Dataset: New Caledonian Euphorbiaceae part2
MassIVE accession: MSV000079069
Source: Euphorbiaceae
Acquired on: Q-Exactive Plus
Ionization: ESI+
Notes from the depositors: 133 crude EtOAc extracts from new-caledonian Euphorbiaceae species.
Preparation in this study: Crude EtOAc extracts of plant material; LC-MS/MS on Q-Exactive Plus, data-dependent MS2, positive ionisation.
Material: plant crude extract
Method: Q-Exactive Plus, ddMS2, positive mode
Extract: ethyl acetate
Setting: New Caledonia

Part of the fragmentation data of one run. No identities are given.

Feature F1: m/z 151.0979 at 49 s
67.030/0.08,
68.033/0.04,
68.050/0.11,
69.045/0.16,
82.066/0.05,
83.061/0.08,
84.056/0.05,
97.076/0.04,
109.077/0.15,
110.072/0.44,
110.084/0.08,
111.079/0.94,
124.087/0.15,
134.071/0.09,
151.098/1.00

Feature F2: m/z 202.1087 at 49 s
93.045/0.05,
120.056/0.17,
121.064/0.04,
134.071/0.04,
161.082/1.00,
162.089/0.05,
179.093/0.05,
202.109/0.16

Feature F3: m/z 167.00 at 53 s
61.011/0.29,
62.019/0.09,
62.991/0.10,
71.930/0.08,
72.938/0.09,
78.014/0.19,
79.022/0.49,
88.953/0.06,
90.948/0.12,
102.948/0.05,
114.986/0.13,
115.964/0.12,
115.984/0.10,
116.909/0.13,
117.959/0.04,
120.081/0.05,
123.006/0.05,
123.991/0.06,
124.990/0.06,
134.920/0.76,
134.956/0.07,
139.000/0.20,
141.016/0.14,
142.967/0.53,
143.967/0.14,
149.023/0.04,
150.951/0.14,
152.930/0.18,
157.011/1.00

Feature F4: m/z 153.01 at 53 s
61.011/0.20,
63.007/0.20,
70.942/0.15,
71.930/0.14,
72.938/0.15,
79.022/0.46,
88.953/0.04,
90.948/0.09,
93.034/0.05,
101.014/0.41,
109.011/0.67,
109.959/0.04,
110.019/0.05,
111.044/0.10,
111.969/0.22,
114.003/0.15,
118.016/0.13,
122.942/0.10,
123.008/1.00,
125.060/0.08,
129.979/0.07,
130.966/0.17,
131.015/0.04,
132.014/0.05,
134.956/0.07,
137.929/0.05,
139.000/0.05,
141.016/0.15,
148.977/0.21,
150.951/0.09

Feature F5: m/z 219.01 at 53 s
61.011/0.25,
62.019/0.05,
63.007/0.04,
79.022/0.04,
89.940/0.05,
133.959/0.05,
134.956/0.61,
139.000/0.04,
140.996/0.05,
150.951/0.48,
152.967/0.26,
157.011/0.55,
158.014/0.11,
159.007/1.00,
168.962/0.11,
174.951/0.07,
178.946/0.14,
192.962/0.53,
196.956/0.08,
200.998/0.07,
219.010/0.09

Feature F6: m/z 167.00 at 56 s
61.011/0.23,
62.019/0.04,
62.991/0.05,
71.930/0.08,
72.938/0.06,
78.014/0.12,
79.022/0.35,
88.953/0.08,
90.948/0.09,
107.086/0.04,
116.909/0.11,
120.081/0.06,
134.920/0.61,
139.000/0.15,
141.016/0.15,
142.967/0.45,
143.967/0.12,
149.023/0.06,
150.951/0.06,
152.930/0.17,
157.011/1.00

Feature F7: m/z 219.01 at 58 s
61.011/0.25,
63.007/0.06,
134.956/0.25,
150.951/0.18,
152.967/0.09,
157.011/0.60,
158.014/0.14,
159.006/1.00,
174.952/0.07,
178.946/0.06,
192.962/0.52,
201.000/0.06,
219.010/0.10

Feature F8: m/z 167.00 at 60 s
61.011/0.24,
62.991/0.05,
71.930/0.07,
72.938/0.07,
78.014/0.09,
79.022/0.28,
88.953/0.07,
90.948/0.08,
116.909/0.09,
120.081/0.06,
123.006/0.04,
134.920/0.56,
139.000/0.17,
141.016/0.16,
142.967/0.39,
143.967/0.10,
149.024/0.05,
150.951/0.05,
152.930/0.12,
157.011/1.00

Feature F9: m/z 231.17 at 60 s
55.055/0.04,
85.980/0.24,
101.060/0.04,
114.092/1.00,
131.118/0.18,
213.160/0.12,
214.144/0.05

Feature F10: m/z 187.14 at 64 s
55.935/0.11,
79.022/0.07,
88.022/0.05,
90.948/0.04,
105.935/0.07,
114.092/1.00,
118.943/0.05,
128.951/0.07,
142.950/0.12,
163.940/0.06

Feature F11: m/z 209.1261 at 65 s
79.022/0.05,
81.070/0.12,
134.920/0.12,
145.068/0.07,
149.060/0.05,
167.954/0.05,
168.916/0.04,
184.969/0.05,
185.928/0.41,
185.964/0.22,
186.928/0.06,
203.938/1.00,
209.126/0.67

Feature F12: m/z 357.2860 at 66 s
96.081/0.16,
113.107/0.07,
114.091/0.93,
131.118/0.32,
209.165/0.22,
226.191/0.08,
227.175/1.00,
228.179/0.05,
244.202/0.52,
322.248/0.12,
339.275/0.13,
340.259/0.32,
357.286/0.43

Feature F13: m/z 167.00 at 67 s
61.011/0.25,
71.930/0.07,
72.938/0.05,
78.014/0.06,
79.022/0.21,
88.953/0.09,
90.948/0.10,
107.049/0.04,
107.086/0.05,
116.909/0.10,
120.081/0.04,
134.920/0.54,
139.000/0.18,
141.016/0.17,
142.967/0.37,
143.967/0.08,
152.930/0.14,
157.011/1.00

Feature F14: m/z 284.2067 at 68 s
61.011/0.09,
89.060/0.90,
90.014/0.06,
116.045/0.07,
133.086/0.31,
134.978/0.06,
195.925/0.08,
206.916/0.07,
223.893/0.07,
224.927/1.00,
225.121/0.06

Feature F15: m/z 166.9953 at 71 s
61.011/0.25,
71.930/0.04,
72.937/0.07,
78.014/0.06,
79.022/0.24,
88.953/0.07,
90.948/0.08,
107.086/0.05,
116.909/0.09,
120.081/0.04,
121.065/0.04,
125.107/0.04,
134.920/0.52,
139.000/0.18,
141.016/0.16,
142.967/0.36,
143.967/0.09,
149.023/0.07,
150.951/0.04,
152.930/0.11,
157.011/1.00,
166.994/0.18

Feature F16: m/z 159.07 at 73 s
55.935/0.84,
57.034/0.22,
70.958/0.05,
72.938/0.14,
73.946/0.07,
78.998/0.08,
88.969/0.14,
89.940/0.08,
90.948/0.19,
97.008/0.16,
105.935/0.04,
106.992/0.39,
107.951/0.16,
113.964/0.10,
114.972/0.10,
117.935/0.06,
125.003/0.43,
125.961/0.10,
128.951/1.00,
132.958/0.04,
135.945/0.49,
146.961/0.30,
153.956/0.17

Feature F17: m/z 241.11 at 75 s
84.960/1.00,
102.971/0.11,
162.974/0.64,
180.984/0.53,
181.086/0.57,
182.090/0.04,
192.078/0.26,
195.101/0.04

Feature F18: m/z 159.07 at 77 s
55.935/0.84,
70.958/0.06,
72.938/0.15,
73.946/0.07,
78.998/0.10,
88.969/0.14,
89.940/0.06,
90.948/0.22,
97.008/0.18,
106.992/0.43,
107.951/0.16,
113.964/0.10,
114.972/0.11,
117.935/0.07,
125.003/0.46,
125.961/0.09,
128.951/1.00,
135.945/0.51,
146.961/0.32,
153.956/0.17

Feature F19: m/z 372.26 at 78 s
62.019/0.06,
79.022/0.09,
89.060/0.89,
114.091/0.08,
133.086/0.36,
150.990/0.06,
272.941/0.06,
276.946/0.07,
294.955/1.00,
323.771/0.06

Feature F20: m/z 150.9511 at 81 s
61.011/1.00,
67.935/0.04,
72.938/0.19,
90.948/0.11,
95.086/0.04,
102.930/0.07,
105.917/0.07,
105.963/0.10,
107.960/0.07,
109.015/0.06,
120.941/0.42,
135.928/0.22,
138.951/0.15,
150.951/0.37

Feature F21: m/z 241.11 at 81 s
84.960/1.00,
102.971/0.09,
162.973/0.57,
180.984/0.53,
181.086/0.44,
192.078/0.18

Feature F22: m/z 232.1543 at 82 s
55.055/0.05,
96.081/0.05,
101.060/0.05,
114.091/1.00,
132.102/0.17,
214.144/0.25

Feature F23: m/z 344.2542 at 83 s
89.060/0.09,
96.081/0.06,
114.092/1.00,
131.118/0.20,
227.175/0.34,
228.159/0.12,
244.202/0.13,
326.244/0.16,
327.227/0.12

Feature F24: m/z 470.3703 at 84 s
64.918/0.06,
96.081/0.22,
113.108/0.08,
114.092/1.00,
131.118/0.25,
209.165/0.48,
226.191/0.20,
227.175/0.87,
228.159/0.15,
228.179/0.06,
244.202/0.49,
322.248/0.32,
339.275/0.12,
340.258/0.40,
341.260/0.05,
357.286/0.52,
358.288/0.06,
435.332/0.05,
452.360/0.21,
453.344/0.27,
470.370/0.46

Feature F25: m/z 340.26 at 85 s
69.070/0.14,
96.081/0.86,
113.108/0.30,
114.092/0.98,
209.165/1.00,
210.167/0.07,
226.191/0.14,
227.175/0.53,
228.159/0.17,
322.249/0.33,
340.259/0.68

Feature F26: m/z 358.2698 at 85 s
96.081/0.10,
114.092/1.00,
131.118/0.06,
132.102/0.09,
209.165/0.09,
227.175/0.33,
228.159/0.56,
245.186/0.22,
340.260/0.10,
341.242/0.11,
358.270/0.16

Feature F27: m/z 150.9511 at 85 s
61.011/1.00,
67.935/0.05,
72.938/0.20,
81.070/0.04,
90.948/0.09,
95.086/0.04,
102.930/0.10,
105.917/0.08,
105.963/0.11,
107.086/0.05,
107.960/0.07,
109.015/0.05,
109.101/0.04,
117.917/0.05,
120.941/0.42,
123.081/0.05,
128.019/0.04,
135.928/0.22,
138.951/0.13,
140.951/0.04,
150.951/0.33

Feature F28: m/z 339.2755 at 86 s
69.070/0.02,
96.081/0.10,
113.107/0.03,
114.092/0.28,
131.118/0.01,
209.165/0.10,
226.192/0.04,
227.175/0.12,
322.250/0.04,
339.275/1.00

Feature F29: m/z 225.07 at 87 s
55.935/0.06,
61.011/0.06,
62.019/0.32,
64.015/0.07,
93.070/0.07,
137.012/0.28,
146.996/0.18,
155.022/0.10,
165.007/1.00,
165.055/0.09,
166.008/0.10,
179.070/0.17,
183.018/0.08,
207.065/0.13

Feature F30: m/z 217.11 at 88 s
61.011/0.13,
69.070/0.17,
97.065/0.09,
125.060/0.10,
139.000/0.08,
143.070/0.16,
157.011/1.00

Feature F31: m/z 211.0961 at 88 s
105.070/0.04,
109.065/0.77,
121.065/0.17,
123.081/0.05,
133.065/0.15,
137.060/1.00,
147.044/0.15,
151.075/0.32,
152.107/0.05,
153.055/0.11,
161.059/0.10,
165.091/0.46,
167.070/0.78,
178.062/0.04,
179.070/0.10,
181.086/0.10,
187.916/0.21,
188.924/0.05,
193.086/0.22,
205.928/0.14,
211.095/0.18

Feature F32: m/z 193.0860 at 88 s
58.066/0.06,
61.011/0.14,
88.953/0.08,
105.070/0.19,
116.930/0.10,
118.042/0.11,
133.065/0.82,
135.044/0.13,
150.067/0.30,
161.060/0.31,
165.091/1.00,
166.094/0.06,
178.063/0.10,
188.924/0.09,
193.086/0.58

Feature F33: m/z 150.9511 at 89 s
61.011/1.00,
67.935/0.04,
72.938/0.18,
81.070/0.04,
90.948/0.09,
93.070/0.04,
102.930/0.11,
105.070/0.05,
105.917/0.07,
105.963/0.12,
107.086/0.04,
107.960/0.09,
109.015/0.05,
109.065/0.05,
117.917/0.06,
118.925/0.05,
120.941/0.41,
123.081/0.05,
123.117/0.04,
128.019/0.06,
135.928/0.25,
138.951/0.15,
140.951/0.04,
150.951/0.34

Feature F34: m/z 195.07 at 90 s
55.935/0.17,
61.011/0.29,
62.019/0.11,
71.930/0.09,
72.938/0.16,
79.022/0.18,
87.907/0.10,
90.948/0.44,
103.054/0.04,
105.917/0.25,
108.958/0.08,
117.917/0.09,
118.925/0.66,
124.936/0.07,
125.003/0.04,
133.948/0.09,
135.044/0.07,
135.928/0.12,
136.935/0.31,
149.060/1.00,
150.063/0.06,
151.959/0.19,
153.938/0.05,
157.011/0.08,
166.995/0.24,
177.054/0.23,
185.006/0.19

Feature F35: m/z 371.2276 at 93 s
89.060/1.00,
114.092/0.34,
133.086/0.19,
227.175/0.27,
228.160/0.07

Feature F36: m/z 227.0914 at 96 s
55.018/0.05,
73.029/0.35,
123.044/0.10,
140.047/0.42,
149.060/0.04,
155.070/0.32,
165.054/0.05,
167.004/0.07,
179.070/0.05,
181.049/1.00,
182.052/0.08,
209.081/0.17

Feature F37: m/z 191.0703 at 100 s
105.070/0.05,
121.065/0.07,
133.065/0.06,
135.080/0.05,
145.065/0.07,
148.052/0.27,
163.075/1.00,
164.078/0.06,
191.070/0.54

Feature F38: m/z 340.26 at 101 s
64.954/0.06,
64.958/0.08,
69.070/0.13,
96.081/0.86,
113.108/0.35,
114.092/0.96,
209.165/1.00,
210.168/0.06,
226.191/0.11,
227.175/0.50,
228.159/0.11,
322.248/0.37,
340.259/0.68

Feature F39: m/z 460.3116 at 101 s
64.065/0.22,
64.068/0.17,
89.060/1.00,
133.086/0.32

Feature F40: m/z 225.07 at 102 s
55.935/0.04,
61.011/0.07,
62.019/0.33,
90.948/0.05,
93.070/0.09,
137.012/0.32,
146.996/0.22,
155.022/0.12,
165.007/1.00,
165.055/0.10,
166.008/0.09,
177.956/0.04,
179.070/0.08,
183.017/0.10,
207.065/0.04,
225.073/0.08
